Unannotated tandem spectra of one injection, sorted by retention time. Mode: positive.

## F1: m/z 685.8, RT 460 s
224.7 <6>, 238.5 <4>,
286.6 <5>, 298.8 <4>,
341.7 <3>, 354.7 <10>,
355.7 <14>, 356.8 <6>,
358.4 <24>, 359.6 <10>,
360.6 <8>, 372.8 <4>,
373.7 <3>, 428.8 <72>,
429.7 <100>, 430.7 <48>,
446.0 <3>, 446.7 <4>,
447.5 <7>, 461.0 <4>,
667.7 <9>, 685.8 <7>

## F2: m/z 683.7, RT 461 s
284.5 <2>, 354.8 <15>,
357.9 <4>, 358.5 <26>,
428.7 <100>, 460.3 <2>,
683.9 <8>

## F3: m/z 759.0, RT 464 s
266.8 <5>, 267.9 <4>,
280.9 <15>, 282.0 <4>,
282.8 <5>, 284.2 <4>,
297.4 <8>, 298.4 <80>,
299.5 <19>, 312.4 <9>,
354.7 <5>, 355.8 <7>,
358.4 <16>, 359.4 <8>,
414.8 <3>, 428.8 <45>,
429.7 <21>, 502.7 <100>,
503.7 <40>, 518.6 <5>,
740.8 <17>, 758.7 <5>

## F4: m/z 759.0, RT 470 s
266.9 <4>, 280.9 <17>,
281.8 <5>, 282.5 <11>,
296.8 <3>, 297.6 <7>,
298.5 <100>, 299.6 <32>,
313.5 <4>, 354.8 <4>,
355.8 <7>, 358.5 <23>,
359.6 <4>, 414.6 <5>,
415.8 <5>, 428.7 <56>,
429.8 <27>, 502.7 <92>,
503.6 <75>, 740.6 <14>,
741.7 <10>, 758.9 <10>

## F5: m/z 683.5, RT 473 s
284.6 <2>, 298.4 <5>,
354.8 <13>, 357.6 <5>,
358.4 <41>, 372.6 <2>,
428.7 <100>, 460.4 <4>

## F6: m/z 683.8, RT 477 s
284.7 <3>, 354.8 <11>,
358.3 <25>, 428.7 <100>,
444.6 <2>, 683.8 <9>

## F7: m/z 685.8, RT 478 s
192.1 <2>, 286.5 <4>,
340.7 <4>, 342.7 <3>,
354.7 <9>, 355.9 <16>,
356.9 <12>, 358.3 <18>,
359.3 <19>, 360.5 <19>,
371.7 <2>, 373.3 <3>,
406.8 <3>, 428.8 <78>,
429.8 <100>, 430.8 <81>,
445.8 <4>, 447.1 <4>,
460.3 <8>, 667.6 <4>,
668.7 <2>, 685.9 <14>

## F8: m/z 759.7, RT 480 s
266.6 <14>, 268.8 <9>,
280.9 <20>, 282.0 <10>,
283.8 <7>, 297.9 <14>,
298.5 <100>, 299.5 <56>,
300.5 <25>, 345.8 <11>,
354.7 <10>, 357.5 <6>,
358.3 <22>, 359.4 <15>,
387.6 <7>, 428.7 <35>,
429.8 <34>, 430.7 <12>,
502.8 <62>, 503.8 <96>,
504.7 <30>, 741.6 <20>

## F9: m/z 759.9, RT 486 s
266.4 <5>, 280.8 <14>,
282.1 <12>, 282.9 <6>,
297.4 <10>, 298.5 <100>,
299.5 <37>, 300.5 <20>,
355.6 <6>, 357.8 <5>,
358.6 <8>, 359.5 <9>,
373.3 <5>, 414.6 <7>,
428.7 <25>, 429.7 <24>,
430.7 <12>, 502.9 <30>,
503.7 <58>, 504.7 <34>,
741.3 <11>, 758.2 <10>

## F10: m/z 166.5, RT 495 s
119.9 <81>, 120.9 <17>,
134.7 <10>, 137.9 <4>,
138.7 <10>, 148.3 <33>,
148.9 <59>, 166.8 <100>

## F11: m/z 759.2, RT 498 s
266.7 <7>, 269.1 <5>,
280.8 <9>, 282.5 <10>,
296.7 <5>, 298.5 <100>,
299.5 <56>, 312.6 <4>,
313.6 <7>, 354.7 <11>,
357.8 <5>, 358.4 <15>,
359.2 <13>, 414.8 <7>,
415.8 <6>, 428.8 <47>,
429.8 <33>, 502.7 <54>,
503.7 <89>, 740.6 <9>,
741.5 <10>, 758.8 <40>

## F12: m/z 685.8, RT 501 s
238.6 <4>, 340.8 <2>,
354.8 <13>, 355.8 <11>,
356.8 <6>, 357.9 <6>,
358.6 <11>, 359.5 <17>,
360.4 <9>, 428.1 <2>,
428.8 <82>, 429.8 <100>,
430.8 <58>, 444.6 <7>,
460.7 <3>, 651.5 <4>,
667.5 <6>, 683.9 <6>,
685.9 <8>

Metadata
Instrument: LCQ Advantage
Treatment: untreated
Run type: medium control
Title: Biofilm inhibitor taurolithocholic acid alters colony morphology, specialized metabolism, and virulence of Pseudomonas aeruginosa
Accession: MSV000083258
